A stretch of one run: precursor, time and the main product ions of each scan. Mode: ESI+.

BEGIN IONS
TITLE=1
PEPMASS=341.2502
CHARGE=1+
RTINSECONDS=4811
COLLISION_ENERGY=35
245.927 27
307.261 77
325.315 999
END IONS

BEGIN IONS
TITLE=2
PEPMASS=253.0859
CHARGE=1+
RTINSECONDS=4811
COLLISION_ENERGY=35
145.172 167
150.917 660
171.171 123
195.162 96
197.003 221
211.125 149
212.259 125
217.121 296
225.287 155
226.176 105
235.045 999
236.010 91
237.916 219
253.089 398
END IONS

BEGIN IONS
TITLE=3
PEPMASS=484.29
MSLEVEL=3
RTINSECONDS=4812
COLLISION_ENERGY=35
148.938 30
154.982 78
175.347 50
189.115 116
219.992 41
259.372 41
269.191 214
283.028 86
287.348 884
330.235 273
398.979 188
422.418 48
440.605 315
441.341 999
END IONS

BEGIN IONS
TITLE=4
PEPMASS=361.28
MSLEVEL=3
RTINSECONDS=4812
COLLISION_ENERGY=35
122.974 51
129.006 222
159.244 192
161.131 198
171.012 119
201.248 67
203.531 90
259.210 67
269.400 999
287.213 465
343.171 197
END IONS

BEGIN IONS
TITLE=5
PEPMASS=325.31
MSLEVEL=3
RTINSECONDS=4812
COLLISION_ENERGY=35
91.627 80
95.068 81
110.699 52
137.216 78
169.136 61
185.096 51
209.059 70
211.320 76
224.949 58
239.384 94
247.310 96
289.436 58
297.284 153
307.224 999
END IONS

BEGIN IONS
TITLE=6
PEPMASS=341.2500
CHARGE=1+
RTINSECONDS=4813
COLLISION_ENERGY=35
129.157 26
187.032 22
189.161 35
210.780 22
235.078 25
247.215 54
299.299 80
305.199 40
323.293 999
END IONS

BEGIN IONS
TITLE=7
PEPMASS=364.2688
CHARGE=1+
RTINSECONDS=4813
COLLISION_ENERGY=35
123.027 315
124.972 386
139.077 651
211.236 222
219.131 397
233.927 408
237.273 287
244.892 234
251.060 380
269.123 336
305.276 999
328.696 417
346.167 918
347.142 933
END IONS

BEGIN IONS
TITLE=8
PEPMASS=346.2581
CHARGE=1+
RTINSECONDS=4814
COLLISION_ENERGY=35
132.978 128
137.061 94
147.107 92
155.016 112
224.997 133
233.074 140
251.245 163
254.240 117
275.243 382
310.201 109
310.859 449
315.248 243
328.112 999
329.131 439
END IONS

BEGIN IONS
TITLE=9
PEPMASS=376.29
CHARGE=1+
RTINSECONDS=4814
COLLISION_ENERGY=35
126.996 203
177.184 89
187.080 191
229.150 151
288.096 256
315.789 176
325.267 151
327.167 153
331.304 68
332.117 62
340.819 337
344.928 47
358.291 853
359.152 999
END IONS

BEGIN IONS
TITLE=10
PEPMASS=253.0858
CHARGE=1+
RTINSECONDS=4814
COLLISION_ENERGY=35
122.875 73
133.080 151
135.127 85
150.939 687
179.180 152
189.048 142
195.197 128
197.090 253
199.211 97
207.207 247
211.039 118
225.110 276
235.122 999
238.294 187
END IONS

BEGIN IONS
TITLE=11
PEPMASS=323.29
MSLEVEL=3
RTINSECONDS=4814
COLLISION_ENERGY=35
120.995 152
134.965 126
137.136 107
149.006 354
169.026 249
182.999 339
185.051 266
196.963 282
245.257 254
247.241 338
252.885 164
287.151 150
295.410 136
305.373 999
END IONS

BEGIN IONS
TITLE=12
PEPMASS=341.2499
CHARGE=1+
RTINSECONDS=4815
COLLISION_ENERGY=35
135.155 25
142.841 20
186.896 22
305.120 37
323.252 999
END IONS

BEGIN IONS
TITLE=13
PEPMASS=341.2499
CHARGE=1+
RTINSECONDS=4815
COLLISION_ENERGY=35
301.229 30
307.196 57
325.260 999
END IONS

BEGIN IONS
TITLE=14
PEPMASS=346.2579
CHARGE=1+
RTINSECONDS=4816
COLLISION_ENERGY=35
140.916 146
159.126 421
178.819 242
185.026 181
197.115 118
201.007 104
233.265 105
235.152 252
241.291 331
253.167 483
269.221 103
275.020 718
311.053 999
327.797 491
END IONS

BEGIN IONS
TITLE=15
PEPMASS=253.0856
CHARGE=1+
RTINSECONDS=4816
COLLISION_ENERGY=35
80.994 101
95.131 80
128.987 183
141.036 93
150.913 999
152.036 202
185.047 115
197.212 223
211.248 99
217.256 226
225.238 251
233.902 71
235.193 720
237.971 196
END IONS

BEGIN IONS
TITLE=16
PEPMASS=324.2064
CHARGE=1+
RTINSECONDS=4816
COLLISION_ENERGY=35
212.205 22
268.167 999
END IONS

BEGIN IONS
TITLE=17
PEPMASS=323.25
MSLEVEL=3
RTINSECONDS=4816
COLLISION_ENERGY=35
92.922 165
102.854 205
156.870 199
169.066 431
183.449 240
204.848 237
212.934 192
223.192 283
245.239 675
247.356 463
263.178 229
287.467 215
295.280 190
305.207 999
END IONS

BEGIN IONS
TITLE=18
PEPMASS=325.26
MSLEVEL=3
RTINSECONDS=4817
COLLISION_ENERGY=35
95.207 78
131.139 137
144.923 62
171.349 112
178.968 68
181.164 106
184.977 180
214.980 81
219.309 97
225.242 118
239.255 79
247.255 166
283.371 97
307.271 999
END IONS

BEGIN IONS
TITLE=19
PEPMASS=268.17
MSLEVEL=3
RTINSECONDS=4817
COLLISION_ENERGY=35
212.131 999
252.113 55
END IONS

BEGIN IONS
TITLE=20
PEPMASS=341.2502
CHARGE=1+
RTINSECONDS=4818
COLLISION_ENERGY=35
147.047 31
230.848 21
247.253 38
299.162 25
323.363 999
END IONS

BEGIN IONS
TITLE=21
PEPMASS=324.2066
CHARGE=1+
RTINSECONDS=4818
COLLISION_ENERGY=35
212.098 25
268.244 999
END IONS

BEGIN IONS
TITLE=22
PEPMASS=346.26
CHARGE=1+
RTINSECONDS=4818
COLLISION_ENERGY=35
122.915 151
151.085 153
197.069 139
210.951 171
235.135 164
253.214 330
275.339 329
293.194 699
297.277 230
309.992 125
310.794 195
328.151 631
329.118 999
337.184 171
END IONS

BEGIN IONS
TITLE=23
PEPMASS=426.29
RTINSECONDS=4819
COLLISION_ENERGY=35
133.086 101
167.191 255
182.914 96
224.988 118
253.177 165
268.833 218
310.969 109
335.683 161
380.943 246
385.063 311
407.786 528
408.655 999
409.316 409
416.839 619
END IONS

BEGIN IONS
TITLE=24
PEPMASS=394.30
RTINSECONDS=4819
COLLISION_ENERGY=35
129.029 221
219.021 211
271.236 180
294.892 125
329.102 152
334.170 233
338.369 161
341.370 166
345.097 338
347.399 370
355.875 315
367.075 473
376.449 236
377.334 999
END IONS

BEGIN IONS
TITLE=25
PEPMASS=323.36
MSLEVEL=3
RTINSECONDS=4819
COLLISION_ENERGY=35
135.086 446
149.113 328
151.413 293
163.112 480
170.925 529
177.337 126
221.052 252
239.225 300
241.312 125
247.183 572
265.348 307
267.206 158
305.288 999
311.199 187
END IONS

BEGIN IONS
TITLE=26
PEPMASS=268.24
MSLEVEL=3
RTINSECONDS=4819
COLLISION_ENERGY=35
184.153 30
212.030 999
252.155 44
END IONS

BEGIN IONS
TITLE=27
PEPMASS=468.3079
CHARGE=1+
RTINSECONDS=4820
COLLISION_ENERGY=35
184.030 233
450.381 999
END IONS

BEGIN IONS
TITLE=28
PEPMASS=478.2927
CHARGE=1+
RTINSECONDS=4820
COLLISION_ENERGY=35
263.216 30
337.362 779
416.994 46
460.213 999
461.357 23
END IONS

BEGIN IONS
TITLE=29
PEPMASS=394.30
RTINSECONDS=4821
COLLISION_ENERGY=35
141.988 161
199.025 414
253.047 196
281.173 287
337.749 78
341.375 151
353.321 185
376.310 999
377.006 269
END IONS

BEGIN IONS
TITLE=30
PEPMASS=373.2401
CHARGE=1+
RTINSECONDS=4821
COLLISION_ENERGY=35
130.937 62
144.866 103
161.026 67
165.203 95
172.949 60
189.012 80
215.088 84
253.061 64
279.295 433
281.144 173
327.183 105
337.289 79
355.298 999
363.763 92
END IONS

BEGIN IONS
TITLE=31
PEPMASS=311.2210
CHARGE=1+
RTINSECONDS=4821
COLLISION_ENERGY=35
122.946 25
155.038 37
169.047 26
181.003 61
235.043 26
251.059 23
253.163 34
275.152 154
293.262 999
END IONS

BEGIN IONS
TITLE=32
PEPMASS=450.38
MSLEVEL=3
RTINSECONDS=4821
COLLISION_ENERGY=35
163.095 110
181.057 21
250.998 24
286.054 36
391.363 999
END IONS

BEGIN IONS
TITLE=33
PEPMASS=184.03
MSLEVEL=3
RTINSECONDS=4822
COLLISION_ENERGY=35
60.254 87
86.018 999
124.920 378
END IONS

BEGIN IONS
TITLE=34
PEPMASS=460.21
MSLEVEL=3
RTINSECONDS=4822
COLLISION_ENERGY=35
245.165 533
259.193 255
263.208 810
306.725 169
337.411 323
416.947 999
441.903 82
END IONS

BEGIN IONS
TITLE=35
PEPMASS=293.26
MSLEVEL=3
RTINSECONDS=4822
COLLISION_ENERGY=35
125.234 124
133.115 263
154.680 158
164.799 127
177.302 118
179.168 123
193.121 154
209.307 74
215.320 105
231.033 140
233.402 282
251.362 404
265.548 90
275.221 999
END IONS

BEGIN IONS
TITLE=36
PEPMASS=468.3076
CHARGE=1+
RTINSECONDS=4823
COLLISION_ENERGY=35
184.027 231
379.977 24
450.403 999
END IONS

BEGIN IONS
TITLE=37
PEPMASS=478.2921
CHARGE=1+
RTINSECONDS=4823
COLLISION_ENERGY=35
263.159 80
319.731 35
337.401 851
380.450 29
417.129 72
431.378 21
460.252 999
469.456 35
END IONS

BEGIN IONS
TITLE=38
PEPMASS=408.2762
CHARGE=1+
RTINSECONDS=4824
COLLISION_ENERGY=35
185.122 87
199.153 108
203.219 129
241.030 314
265.097 598
297.273 146
323.298 486
341.320 325
347.336 154
359.434 175
363.062 272
372.778 470
390.175 999
391.360 254
END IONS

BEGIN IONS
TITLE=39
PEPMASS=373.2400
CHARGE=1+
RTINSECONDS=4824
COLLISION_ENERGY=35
131.143 72
160.999 70
183.080 48
265.070 215
279.237 130
283.080 191
299.126 102
324.295 98
326.989 59
332.093 64
337.101 76
338.147 47
355.326 999
363.775 166
END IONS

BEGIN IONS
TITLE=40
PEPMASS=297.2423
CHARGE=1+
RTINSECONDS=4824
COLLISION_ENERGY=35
139.001 39
197.166 64
225.131 41
239.233 65
243.072 25
255.297 29
261.240 61
279.164 999
279.789 23
288.154 23
END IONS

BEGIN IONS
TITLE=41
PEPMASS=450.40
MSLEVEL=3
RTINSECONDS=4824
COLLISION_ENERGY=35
163.065 49
255.282 98
267.716 34
391.402 999
END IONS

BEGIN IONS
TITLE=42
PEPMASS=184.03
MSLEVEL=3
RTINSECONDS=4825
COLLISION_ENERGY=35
85.895 718
124.883 999
END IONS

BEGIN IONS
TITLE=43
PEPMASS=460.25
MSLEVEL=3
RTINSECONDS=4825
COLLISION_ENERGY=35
133.097 36
148.872 35
154.964 227
174.991 29
244.238 54
245.292 282
263.315 999
289.396 67
306.376 141
320.859 32
400.252 42
417.069 296
432.593 37
442.427 247
END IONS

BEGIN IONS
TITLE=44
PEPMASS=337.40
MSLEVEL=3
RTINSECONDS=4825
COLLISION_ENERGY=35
120.779 322
131.170 527
132.862 285
144.907 367
146.942 356
161.165 375
163.123 999
177.074 479
235.357 274
243.472 248
245.176 267
263.074 551
301.062 586
319.631 227
END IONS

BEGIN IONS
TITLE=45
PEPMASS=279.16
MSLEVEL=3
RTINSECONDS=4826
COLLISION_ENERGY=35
84.957 104
121.085 160
134.898 152
139.137 184
155.093 96
177.225 185
183.357 158
201.462 173
203.338 216
221.082 637
235.126 137
237.157 667
243.312 555
261.347 999
END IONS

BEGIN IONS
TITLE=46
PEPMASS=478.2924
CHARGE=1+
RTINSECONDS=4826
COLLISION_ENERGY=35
245.304 22
263.190 30
337.373 590
417.179 55
460.255 999
END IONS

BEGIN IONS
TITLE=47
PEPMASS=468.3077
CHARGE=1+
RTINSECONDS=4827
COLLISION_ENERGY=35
183.965 207
450.382 999
END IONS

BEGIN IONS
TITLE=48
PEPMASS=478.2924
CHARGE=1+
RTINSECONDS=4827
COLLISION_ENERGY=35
246.149 22
264.118 22
337.739 348
404.090 72
405.426 31
418.337 169
426.106 21
460.747 270
461.402 999
END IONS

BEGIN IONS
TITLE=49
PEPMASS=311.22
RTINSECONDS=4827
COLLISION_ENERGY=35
119.083 38
125.108 38
161.054 35
179.169 24
210.893 72
246.955 36
253.112 82
269.216 21
269.933 21
275.180 258
293.246 999
END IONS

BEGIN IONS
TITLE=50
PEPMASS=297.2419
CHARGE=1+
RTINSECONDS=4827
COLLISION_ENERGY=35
97.042 35
134.984 22
138.914 36
161.091 21
169.146 46
197.003 86
209.094 28
225.177 64
227.079 23
239.148 50
243.184 31
251.162 42
279.196 999
END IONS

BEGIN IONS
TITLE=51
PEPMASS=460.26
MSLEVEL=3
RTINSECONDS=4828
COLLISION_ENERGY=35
149.223 57
165.452 65
245.310 108
263.216 699
265.121 69
270.922 32
277.375 53
288.372 45
306.412 999
333.156 58
374.261 40
417.134 606
424.344 44
443.246 53
END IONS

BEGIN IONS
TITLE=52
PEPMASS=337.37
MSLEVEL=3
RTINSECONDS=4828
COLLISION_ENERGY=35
104.859 199
109.032 452
122.945 458
135.083 291
147.058 392
149.237 725
161.103 334
163.245 231
175.094 441
189.035 260
245.378 304
263.151 555
301.336 315
319.499 999
END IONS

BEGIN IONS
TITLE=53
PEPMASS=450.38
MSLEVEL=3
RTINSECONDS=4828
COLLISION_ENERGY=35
163.122 84
165.958 21
371.579 39
391.398 999
408.314 28
END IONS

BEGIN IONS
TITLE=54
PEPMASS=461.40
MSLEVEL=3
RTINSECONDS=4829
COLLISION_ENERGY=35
135.053 135
155.221 124
156.074 52
190.166 42
191.339 96
246.193 98
263.140 102
264.261 999
290.371 54
307.427 31
334.108 57
349.421 55
418.064 711
443.511 182
END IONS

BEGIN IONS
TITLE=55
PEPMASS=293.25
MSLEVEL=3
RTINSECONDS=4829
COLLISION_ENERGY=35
94.823 51
149.152 99
162.943 50
172.969 156
197.049 108
207.174 55
211.204 314
233.082 173
235.398 172
251.229 349
265.068 83
275.161 999
END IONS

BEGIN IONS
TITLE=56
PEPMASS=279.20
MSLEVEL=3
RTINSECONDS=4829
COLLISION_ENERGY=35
91.133 161
93.097 112
119.031 143
131.283 100
132.794 154
135.159 245
168.945 177
175.364 135
183.080 154
195.315 157
203.197 582
221.142 265
223.067 130
261.347 999
END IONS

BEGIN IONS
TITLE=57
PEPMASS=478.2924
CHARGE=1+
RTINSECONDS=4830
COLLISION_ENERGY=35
338.219 697
418.010 62
460.775 263
461.406 999
END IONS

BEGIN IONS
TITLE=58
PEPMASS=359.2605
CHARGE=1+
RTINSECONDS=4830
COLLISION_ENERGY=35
142.956 36
196.944 93
251.151 42
262.830 52
298.311 50
313.321 72
323.244 60
341.355 999
END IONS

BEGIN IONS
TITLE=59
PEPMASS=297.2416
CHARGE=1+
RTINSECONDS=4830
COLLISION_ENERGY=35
95.015 27
179.089 20
186.981 31
195.190 24
215.029 41
221.063 22
239.164 75
251.262 58
269.250 27
279.157 999
END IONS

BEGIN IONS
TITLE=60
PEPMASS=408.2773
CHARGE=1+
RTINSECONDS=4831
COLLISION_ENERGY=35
134.981 221
162.964 79
243.302 179
299.349 100
341.316 85
343.229 190
373.243 66
390.055 999
390.722 188
END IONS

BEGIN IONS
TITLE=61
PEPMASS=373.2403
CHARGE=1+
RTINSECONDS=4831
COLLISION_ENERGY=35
152.972 77
171.141 79
173.010 177
175.037 69
215.193 105
265.210 75
275.103 85
279.339 438
281.180 92
283.312 151
306.354 122
337.105 121
355.343 999
356.304 128
END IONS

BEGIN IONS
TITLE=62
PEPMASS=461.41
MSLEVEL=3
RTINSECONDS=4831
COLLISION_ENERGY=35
147.040 190
149.806 196
154.874 485
190.572 603
263.155 639
264.119 595
304.640 158
307.467 173
336.258 299
338.276 216
418.029 999
442.811 201
443.550 171
444.362 298
END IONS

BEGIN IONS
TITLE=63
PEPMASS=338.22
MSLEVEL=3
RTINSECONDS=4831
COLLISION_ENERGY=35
107.014 320
122.961 404
141.837 167
148.086 309
149.081 528
151.002 617
167.182 331
175.326 167
178.199 178
188.533 341
207.842 320
264.182 999
284.595 167
320.103 600
END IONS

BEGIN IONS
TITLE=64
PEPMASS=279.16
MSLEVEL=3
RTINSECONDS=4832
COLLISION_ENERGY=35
121.161 251
143.207 171
147.150 185
152.950 181
163.129 248
168.927 279
174.885 399
177.082 197
183.113 999
221.206 361
232.935 554
237.171 173
243.325 394
261.052 971
END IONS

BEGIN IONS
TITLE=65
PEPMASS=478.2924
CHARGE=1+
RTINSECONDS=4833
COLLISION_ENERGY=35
337.329 137
338.394 496
417.138 32
418.175 55
460.457 264
461.271 999
END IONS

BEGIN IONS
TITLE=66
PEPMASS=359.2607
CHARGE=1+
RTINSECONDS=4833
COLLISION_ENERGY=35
121.095 20
172.050 33
241.143 26
247.118 42
251.148 250
265.317 64
309.753 26
323.299 53
329.959 25
330.994 23
339.110 35
341.280 999
350.293 30
END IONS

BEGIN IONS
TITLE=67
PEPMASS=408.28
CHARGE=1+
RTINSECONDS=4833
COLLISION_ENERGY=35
122.982 146
185.199 668
187.142 630
201.117 211
227.197 288
245.303 141
271.339 175
323.352 591
332.309 192
337.302 134
341.390 999
359.059 914
373.739 413
391.265 85
END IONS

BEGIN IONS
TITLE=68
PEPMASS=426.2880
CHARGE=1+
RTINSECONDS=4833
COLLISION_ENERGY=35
185.121 400
219.245 293
239.186 222
251.233 784
255.262 367
281.091 475
366.689 350
377.256 401
390.943 333
393.038 430
407.746 999
408.391 906
409.249 927
411.046 609
END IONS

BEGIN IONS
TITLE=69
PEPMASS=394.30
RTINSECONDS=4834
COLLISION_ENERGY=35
121.093 325
157.120 307
184.033 307
201.176 338
263.927 221
272.147 236
341.325 233
353.130 486
376.157 999
END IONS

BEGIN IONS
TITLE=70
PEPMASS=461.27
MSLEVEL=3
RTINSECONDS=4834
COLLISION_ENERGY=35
154.935 230
156.181 183
178.890 211
245.068 104
246.240 904
263.394 352
264.342 999
278.306 246
293.039 566
306.467 303
319.385 491
338.471 80
347.008 88
418.345 173
END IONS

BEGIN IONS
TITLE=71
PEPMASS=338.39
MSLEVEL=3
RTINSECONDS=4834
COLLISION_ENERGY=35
108.068 314
120.919 585
124.261 309
143.948 313
146.729 421
150.011 542
163.129 999
172.375 312
175.331 361
179.254 957
220.613 329
264.466 741
308.418 480
320.334 447
END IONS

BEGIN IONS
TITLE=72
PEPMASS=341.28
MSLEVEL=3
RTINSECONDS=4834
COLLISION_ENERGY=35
120.754 135
123.040 80
124.242 355
145.060 121
158.867 130
169.128 82
233.274 405
247.369 202
285.412 110
323.385 999
END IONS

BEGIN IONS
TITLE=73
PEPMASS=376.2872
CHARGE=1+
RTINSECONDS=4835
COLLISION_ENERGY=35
144.990 135
165.014 97
219.108 50
237.052 109
253.292 59
332.369 60
334.274 97
341.245 999
345.154 55
347.876 79
358.045 343
359.027 611
362.221 149
367.224 62
END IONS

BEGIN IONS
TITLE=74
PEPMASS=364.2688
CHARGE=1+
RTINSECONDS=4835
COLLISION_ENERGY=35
127.111 175
141.136 156
147.160 296
158.981 227
182.911 287
201.188 136
305.095 792
305.797 999
320.138 138
328.785 264
329.706 152
337.336 169
346.291 405
347.098 376
END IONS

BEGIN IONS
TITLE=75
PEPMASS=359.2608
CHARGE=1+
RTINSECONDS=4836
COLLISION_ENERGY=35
247.088 53
251.283 136
265.220 104
323.334 38
341.242 999
END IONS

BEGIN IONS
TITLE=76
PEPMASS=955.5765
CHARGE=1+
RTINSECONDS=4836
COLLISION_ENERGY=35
405.921 223
460.437 999
478.146 865
671.337 198
694.170 579
919.614 839
END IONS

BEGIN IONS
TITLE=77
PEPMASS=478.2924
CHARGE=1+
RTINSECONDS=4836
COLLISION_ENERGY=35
220.946 29
325.276 33
337.315 99
338.344 198
339.407 446
419.109 110
460.758 130
462.285 999
463.364 55
END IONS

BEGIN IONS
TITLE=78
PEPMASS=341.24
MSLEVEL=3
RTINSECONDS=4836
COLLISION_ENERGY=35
135.139 157
149.132 70
187.142 228
189.319 91
207.020 241
233.351 374
251.296 641
285.491 132
293.976 60
298.386 50
313.642 160
323.354 999
END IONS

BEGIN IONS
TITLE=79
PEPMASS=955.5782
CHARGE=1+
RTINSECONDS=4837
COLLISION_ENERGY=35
370.658 890
478.525 999
881.371 379
END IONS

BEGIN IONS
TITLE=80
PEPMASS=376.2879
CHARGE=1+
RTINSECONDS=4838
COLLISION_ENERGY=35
119.090 62
211.108 68
253.299 103
273.890 77
309.282 108
320.691 91
325.207 99
327.161 392
328.150 74
341.198 912
345.412 124
357.967 353
359.020 999
367.128 63
END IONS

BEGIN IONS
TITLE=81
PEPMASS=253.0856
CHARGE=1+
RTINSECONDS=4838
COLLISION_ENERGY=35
119.083 77
129.027 111
151.000 999
151.908 75
163.193 103
175.036 75
193.069 74
204.872 75
207.224 141
217.166 153
225.074 168
232.247 181
235.099 607
238.926 84
END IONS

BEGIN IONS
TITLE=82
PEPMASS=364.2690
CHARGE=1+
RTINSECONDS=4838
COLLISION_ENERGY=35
156.908 105
203.030 149
203.997 124
250.049 148
269.133 113
275.156 141
305.173 616
312.298 503
315.178 106
319.780 148
327.769 120
335.875 147
346.214 999
347.192 632
END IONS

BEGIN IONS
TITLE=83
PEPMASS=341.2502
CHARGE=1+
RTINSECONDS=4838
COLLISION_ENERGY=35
247.195 24
307.198 53
325.246 999
END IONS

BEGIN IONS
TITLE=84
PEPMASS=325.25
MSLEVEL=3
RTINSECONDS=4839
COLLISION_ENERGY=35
95.012 106
127.079 70
128.923 90
136.335 101
141.011 54
145.217 64
150.988 80
169.133 198
170.845 94
247.186 336
249.369 61
278.898 76
283.376 61
307.228 999
END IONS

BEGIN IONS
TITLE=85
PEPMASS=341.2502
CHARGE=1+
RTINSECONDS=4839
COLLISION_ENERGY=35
106.924 23
116.998 23
161.142 23
259.113 25
305.256 32
313.378 30
323.271 999
END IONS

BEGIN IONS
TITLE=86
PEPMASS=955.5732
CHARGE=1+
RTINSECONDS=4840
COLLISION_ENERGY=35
478.193 864
596.569 196
870.757 999
888.432 319
END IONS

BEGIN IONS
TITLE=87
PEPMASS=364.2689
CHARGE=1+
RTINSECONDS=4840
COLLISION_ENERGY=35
126.850 297
141.016 261
185.193 116
187.141 150
188.957 140
203.165 308
279.695 222
283.318 120
305.033 999
317.994 286
328.739 236
334.093 112
346.019 576
347.014 550
END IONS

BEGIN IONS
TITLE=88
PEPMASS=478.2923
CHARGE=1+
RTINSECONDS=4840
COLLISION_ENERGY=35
265.308 23
337.384 174
338.369 353
339.360 457
359.352 22
419.186 46
461.148 415
462.225 999
463.147 72
END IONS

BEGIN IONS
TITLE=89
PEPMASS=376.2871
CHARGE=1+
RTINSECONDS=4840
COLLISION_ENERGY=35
149.052 226
169.208 53
227.120 171
243.027 72
252.903 273
254.998 78
273.014 109
285.015 204
305.969 97
325.089 295
327.310 199
334.665 48
341.296 999
358.993 936
END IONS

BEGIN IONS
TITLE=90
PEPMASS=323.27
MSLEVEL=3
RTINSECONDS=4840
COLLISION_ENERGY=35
105.213 107
124.713 60
149.221 106
163.234 145
182.987 112
184.871 122
197.045 230
227.086 78
245.308 269
247.350 271
257.163 65
267.372 169
303.350 92
305.185 999
END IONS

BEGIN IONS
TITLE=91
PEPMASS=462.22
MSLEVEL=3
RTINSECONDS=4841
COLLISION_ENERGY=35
246.432 435
263.420 386
264.291 999
265.363 329
290.021 261
305.945 233
307.422 883
308.477 467
392.624 269
396.587 246
418.277 753
419.259 464
431.484 259
444.438 363
END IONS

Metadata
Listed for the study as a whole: food metagenome, blank sample
Acquired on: LTQ-FT (Thermo Fisher Scientific)
Run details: food: Liquid milk; organism: food metagenome
Data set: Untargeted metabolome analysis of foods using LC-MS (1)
